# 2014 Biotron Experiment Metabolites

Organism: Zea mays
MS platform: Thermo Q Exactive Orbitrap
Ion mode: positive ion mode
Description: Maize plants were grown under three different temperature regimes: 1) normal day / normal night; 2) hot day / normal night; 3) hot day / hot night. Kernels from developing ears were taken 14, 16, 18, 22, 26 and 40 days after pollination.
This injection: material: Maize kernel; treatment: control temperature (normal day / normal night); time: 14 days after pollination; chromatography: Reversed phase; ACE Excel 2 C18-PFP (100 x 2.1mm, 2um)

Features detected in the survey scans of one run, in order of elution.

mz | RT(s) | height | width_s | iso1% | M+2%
423.0247 | 454 | 1.9e5 | 7 | - | -
432.0407 | 454 | 1.4e5 | 6 | 31 | 41
196.5455 | 454 | 1.3e5 | 4 | - | -
345.1313 | 454 | 1.1e5 | 4 | - | -
414.0769 | 455 | 4.0e5 | 7 | 20 | -
387.1402 | 455 | 2.6e5 | 5 | - | -
391.0840 | 455 | 1.4e5 | 5 | - | -
214.0411 | 455 | 1.3e5 | 5 | - | -
266.5757 | 455 | 1.9e5 | 7 | - | -
204.1597 | 455 | 1.5e5 | 3 | - | -
397.0732 | 455 | 2.0e5 | 4 | 50 | -
424.0329 | 455 | 1.3e5 | 6 | - | -
84.0582 | 455 | 1.1e5 | 7 | - | -
234.0524 | 455 | 4.9e5 | 5 | 25 | -
408.0702 | 455 | 3.8e5 | 5 | - | -
209.0642 | 455 | 2.6e5 | 5 | - | -
758.1950 | 455 | 2.1e5 | 3 | 65 | -
317.1208 | 455 | 2.1e5 | 3 | - | -
254.5657 | 455 | 1.6e5 | 4 | - | -
761.2040 | 456 | 1.8e6 | 3 | 38 | 9
739.2217 | 456 | 9.7e5 | 4 | 34 | 9
573.6398 | 456 | 9.2e5 | 4 | 55 | -
162.0554 | 456 | 7.5e5 | 5 | 8 | -
266.0737 | 456 | 6.8e5 | 6 | - | -
415.1719 | 456 | 4.1e5 | 4 | 24 | -
381.0977 | 456 | 3.7e5 | 4 | 46 | -
777.1677 | 456 | 1.8e5 | 5 | 31 | -
470.0383 | 456 | 1.8e5 | 6 | - | -
254.5470 | 456 | 1.6e5 | 6 | - | -
235.0313 | 456 | 1.2e5 | 6 | - | -
120.0450 | 456 | 1.2e5 | 6 | - | -
793.1382 | 456 | 1.2e5 | 4 | 39 | -
253.5470 | 456 | 1.0e6 | 6 | 25 | -
227.0441 | 456 | 3.3e5 | 8 | - | -
454.0657 | 456 | 3.2e5 | 7 | 21 | -
113.0364 | 456 | 2.3e5 | 7 | - | -
469.0313 | 456 | 1.9e5 | 6 | - | -
509.1751 | 456 | 1.6e5 | 3 | 27 | -
783.1828 | 456 | 1.4e5 | 4 | 29 | -
455.1047 | 456 | 1.2e5 | 6 | - | -
